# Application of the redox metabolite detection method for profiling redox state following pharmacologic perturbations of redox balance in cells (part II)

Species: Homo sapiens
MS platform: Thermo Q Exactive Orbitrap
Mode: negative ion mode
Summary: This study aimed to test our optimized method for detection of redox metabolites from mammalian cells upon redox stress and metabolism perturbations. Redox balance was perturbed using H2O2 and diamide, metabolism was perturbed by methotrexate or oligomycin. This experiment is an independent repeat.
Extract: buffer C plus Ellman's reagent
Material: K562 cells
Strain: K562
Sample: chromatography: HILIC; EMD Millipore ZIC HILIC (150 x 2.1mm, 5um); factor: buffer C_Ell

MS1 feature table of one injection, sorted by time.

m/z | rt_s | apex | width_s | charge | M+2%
386.034 | 788 | 1.3e5 | 13 | - | -
91.022 | 789 | 7.9e5 | 7 | - | -
78.959 | 789 | 2.6e5 | 13 | - | -
118.952 | 789 | 1.2e5 | 63 | - | -
581.914 | 789 | 7.3e4 | 25 | - | -
168.013 | 789 | 7.1e4 | 151 | - | -
176.936 | 791 | 1.1e5 | 65 | - | -
194.947 | 791 | 9.9e4 | 48 | - | -
149.027 | 791 | 6.1e4 | 9 | - | -
240.054 | 792 | 9.7e4 | 14 | - | -
158.944 | 793 | 1.3e5 | 55 | - | -
134.047 | 793 | 1.2e5 | 350 | - | -
349.042 | 793 | 1.2e5 | 16 | - | -
356.027 | 793 | 5.7e4 | 18 | - | -
192.920 | 795 | 9.1e4 | 24 | - | -
205.160 | 795 | 7.5e4 | 337 | - | -
260.893 | 795 | 7.1e4 | 24 | - | -
156.943 | 797 | 1.6e5 | 65 | - | -
312.037 | 797 | 7.3e4 | 21 | - | -
367.053 | 797 | 6.9e4 | 34 | - | -
220.900 | 797 | 6.9e4 | 25 | - | -
94.981 | 800 | 9.5e5 | 22 | - | -
198.004 | 800 | 9.4e5 | 52 | 1 | -
189.004 | 800 | 8.9e5 | 13 | 1 | -
224.916 | 800 | 1.2e5 | 27 | - | -
222.915 | 800 | 9.1e4 | 23 | - | -
228.932 | 800 | 8.0e4 | 27 | - | -
174.947 | 800 | 6.3e4 | 59 | - | -
295.886 | 802 | 9.9e4 | 26 | - | -
152.927 | 802 | 8.7e4 | 37 | - | -
297.883 | 802 | 8.5e4 | 20 | - | -
96.970 | 804 | 9.7e5 | 7 | - | -
91.022 | 804 | 9.0e5 | 37 | - | -
153.067 | 804 | 1.6e5 | 28 | - | -
122.033 | 804 | 8.4e4 | 63 | - | -
198.918 | 806 | 6.2e4 | 48 | - | -
287.039 | 810 | 1.2e5 | 21 | 1 | -
327.032 | 811 | 7.9e4 | 24 | - | -
281.022 | 811 | 6.6e4 | 22 | - | -
321.015 | 811 | 6.3e4 | 21 | - | -
347.026 | 813 | 3.1e5 | 24 | - | -
313.186 | 813 | 2.3e5 | 20 | 1 | -
185.091 | 813 | 1.5e5 | 22 | - | -
219.067 | 813 | 1.3e5 | 22 | - | -
385.017 | 813 | 9.8e4 | 23 | - | -
285.038 | 813 | 8.2e4 | 23 | - | -
291.055 | 813 | 8.2e4 | 19 | - | -
223.088 | 813 | 7.9e4 | 22 | - | -
153.113 | 813 | 7.6e4 | 20 | - | -
251.063 | 813 | 7.0e4 | 16 | - | -
142.999 | 813 | 6.8e4 | 22 | - | -
143.976 | 813 | 6.3e4 | 15 | - | -
265.057 | 814 | 3.7e5 | 18 | 1 | -
115.077 | 815 | 3.0e5 | 28 | - | -
187.966 | 815 | 1.3e5 | 15 | - | -
133.014 | 815 | 1.1e5 | 94 | - | -
112.988 | 815 | 8.5e4 | 35 | - | -
136.965 | 815 | 7.8e4 | 28 | - | -
146.046 | 815 | 7.5e4 | 89 | - | -
203.089 | 815 | 7.3e4 | 17 | - | -
229.959 | 817 | 2.0e5 | 28 | - | -
358.010 | 817 | 6.4e4 | 14 | - | -
342.045 | 818 | 6.9e5 | 13 | 1 | -
240.052 | 818 | 3.8e5 | 11 | 1 | -
440.022 | 818 | 2.0e5 | 13 | 1 | -
364.027 | 818 | 1.9e5 | 13 | 1 | -
483.986 | 818 | 6.6e4 | 13 | - | -
127.004 | 819 | 1.8e5 | 33 | - | -
159.528 | 819 | 1.4e5 | 13 | - | -
216.052 | 819 | 1.4e5 | 13 | - | -
110.025 | 819 | 1.0e5 | 35 | - | -
163.025 | 819 | 6.0e4 | 83 | - | -
462.005 | 820 | 1.4e5 | 13 | - | -
386.009 | 820 | 5.9e4 | 14 | - | -
143.108 | 821 | 5.3e5 | 17 | - | -
166.023 | 821 | 2.4e5 | 78 | - | -
74.025 | 821 | 6.2e4 | 129 | - | -
122.968 | 830 | 1.6e5 | 63 | - | -
188.940 | 830 | 1.3e5 | 59 | - | -
222.915 | 830 | 9.1e4 | 14 | - | -
337.028 | 832 | 6.9e4 | 8 | - | -
128.035 | 835 | 9.9e5 | 15 | - | -
94.981 | 835 | 9.5e5 | 7 | - | -
235.079 | 835 | 2.5e5 | 13 | - | -
301.051 | 835 | 1.1e5 | 10 | - | -
279.069 | 835 | 7.3e4 | 13 | - | -
341.193 | 835 | 6.8e4 | 10 | - | -
315.046 | 836 | 1.3e5 | 10 | - | -
391.041 | 836 | 6.5e4 | 12 | - | -
293.064 | 837 | 4.9e5 | 15 | 1 | -
178.060 | 837 | 3.4e5 | 43 | - | -
80.965 | 837 | 2.2e5 | 94 | - | -
115.004 | 837 | 2.0e5 | 102 | - | -
489.158 | 837 | 1.2e5 | 13 | 1 | -
516.967 | 837 | 6.2e4 | 32 | - | -
565.154 | 837 | 6.0e4 | 10 | - | -
295.034 | 838 | 9.0e4 | 13 | - | -
391.181 | 839 | 2.6e5 | 16 | 1 | -
467.176 | 839 | 1.6e5 | 36 | 1 | -
93.035 | 839 | 1.1e5 | 358 | - | -
587.275 | 839 | 6.2e4 | 11 | - | -
231.948 | 839 | 5.9e4 | 16 | - | -
271.081 | 841 | 3.6e5 | 37 | - | -
87.045 | 841 | 1.6e5 | 111 | - | -
161.009 | 841 | 1.0e5 | 131 | - | -
384.193 | 841 | 1.0e5 | 37 | 1 | -
837.385 | 841 | 6.5e4 | 28 | - | -
211.061 | 841 | 6.1e4 | 39 | - | -
118.051 | 841 | 5.8e4 | 92 | - | -
156.078 | 843 | 9.8e5 | 11 | - | -
565.294 | 843 | 3.5e5 | 28 | - | -
145.014 | 843 | 2.5e5 | 41 | - | -
112.052 | 843 | 1.6e5 | 330 | - | -
95.980 | 843 | 7.8e4 | 129 | - | -
559.276 | 844 | 1.9e5 | 23 | - | -
91.022 | 845 | 9.1e5 | 20 | - | -
619.308 | 845 | 6.9e5 | 23 | - | -
445.194 | 845 | 4.1e5 | 29 | 1 | -
641.291 | 845 | 1.8e5 | 26 | 1 | -
127.999 | 845 | 1.1e5 | 39 | - | -
967.535 | 845 | 8.1e4 | 22 | 1 | -
131.077 | 845 | 7.3e4 | 11 | - | -
989.515 | 845 | 7.3e4 | 22 | - | -
370.203 | 847 | 3.3e5 | 29 | 1 | -
143.108 | 848 | 5.6e5 | 24 | - | -
173.097 | 848 | 3.9e5 | 17 | - | -
89.024 | 848 | 3.8e5 | 70 | - | -
717.426 | 848 | 3.8e5 | 22 | 1 | -
543.312 | 848 | 3.0e5 | 23 | 1 | -
169.098 | 848 | 2.9e5 | 35 | - | -
173.098 | 848 | 2.5e5 | 11 | - | -
891.539 | 848 | 1.7e5 | 17 | - | -
251.094 | 848 | 1.7e5 | 37 | 1 | -
75.009 | 848 | 1.6e5 | 153 | - | -
869.558 | 848 | 1.5e5 | 17 | 1 | -
531.336 | 848 | 8.9e4 | 14 | - | -
733.391 | 848 | 7.4e4 | 22 | - | -
557.306 | 848 | 7.1e4 | 20 | - | -
77.274 | 848 | 7.0e4 | 17 | - | -
174.102 | 850 | 7.9e5 | 22 | 1 | -
237.125 | 850 | 4.8e5 | 93 | 1 | -
293.176 | 850 | 3.6e5 | 127 | 1 | -
235.122 | 850 | 3.2e5 | 53 | - | -
114.056 | 850 | 1.9e5 | 140 | - | -
170.997 | 850 | 1.5e5 | 83 | - | -
135.971 | 850 | 1.4e5 | 221 | - | -
195.051 | 850 | 1.4e5 | 41 | - | -
76.970 | 850 | 1.3e5 | 354 | - | -
188.020 | 850 | 1.2e5 | 39 | - | -
239.140 | 850 | 9.8e4 | 76 | - | -
132.080 | 850 | 9.0e4 | 17 | - | -
190.036 | 850 | 8.9e4 | 22 | - | -
213.085 | 850 | 8.7e4 | 48 | - | -
223.029 | 850 | 7.4e4 | 86 | - | -
913.520 | 850 | 7.1e4 | 22 | - | -
118.005 | 850 | 6.8e4 | 103 | - | -
129.019 | 852 | 6.5e5 | 46 | - | -
135.030 | 852 | 3.8e5 | 374 | - | -
173.112 | 852 | 3.2e5 | 15 | - | -
183.113 | 852 | 2.9e5 | 22 | - | -
620.311 | 852 | 1.5e5 | 23 | - | -
173.095 | 852 | 1.4e5 | 24 | - | -
433.175 | 852 | 1.2e5 | 26 | 1 | -
112.988 | 852 | 1.2e5 | 19 | - | -
815.403 | 852 | 1.1e5 | 26 | - | -
739.408 | 852 | 1.1e5 | 24 | - | -
755.375 | 852 | 9.9e4 | 26 | - | -
88.004 | 852 | 9.3e4 | 345 | - | -
294.135 | 852 | 8.2e4 | 36 | - | -
892.540 | 852 | 6.2e4 | 17 | - | -
145.051 | 852 | 6.1e4 | 227 | - | -
705.452 | 852 | 6.0e4 | 9 | - | -
128.035 | 854 | 8.7e5 | 9 | - | -
71.014 | 854 | 1.2e5 | 269 | - | -
135.045 | 854 | 7.2e4 | 350 | - | -
719.402 | 854 | 6.6e4 | 19 | - | -
761.391 | 854 | 6.0e4 | 30 | - | -
154.999 | 854 | 5.8e4 | 105 | - | -
385.163 | 856 | 1.9e5 | 30 | - | -
566.297 | 856 | 9.6e4 | 25 | - | -
581.259 | 856 | 6.8e4 | 18 | 1 | -
264.952 | 856 | 6.5e4 | 94 | - | -
154.062 | 858 | 2.8e5 | 41 | - | -
229.062 | 858 | 2.5e5 | 43 | - | -
121.030 | 861 | 7.7e5 | 11 | - | -
173.113 | 861 | 1.6e5 | 22 | - | -
177.029 | 861 | 6.7e4 | 78 | - | -
96.970 | 863 | 7.1e5 | 28 | - | -
407.145 | 863 | 9.8e4 | 20 | 1 | -
128.035 | 865 | 9.3e5 | 13 | - | -
81.046 | 867 | 7.7e4 | 223 | - | -
279.069 | 868 | 7.5e4 | 24 | - | -
235.079 | 869 | 2.7e5 | 27 | 1 | -
315.046 | 871 | 1.5e5 | 24 | - | -
295.034 | 871 | 1.2e5 | 25 | - | -
335.027 | 871 | 6.1e4 | 26 | - | -
331.011 | 871 | 6.1e4 | 15 | - | -
301.051 | 874 | 1.4e5 | 26 | - | -
122.968 | 874 | 1.2e5 | 15 | - | -
337.028 | 874 | 7.6e4 | 27 | - | -
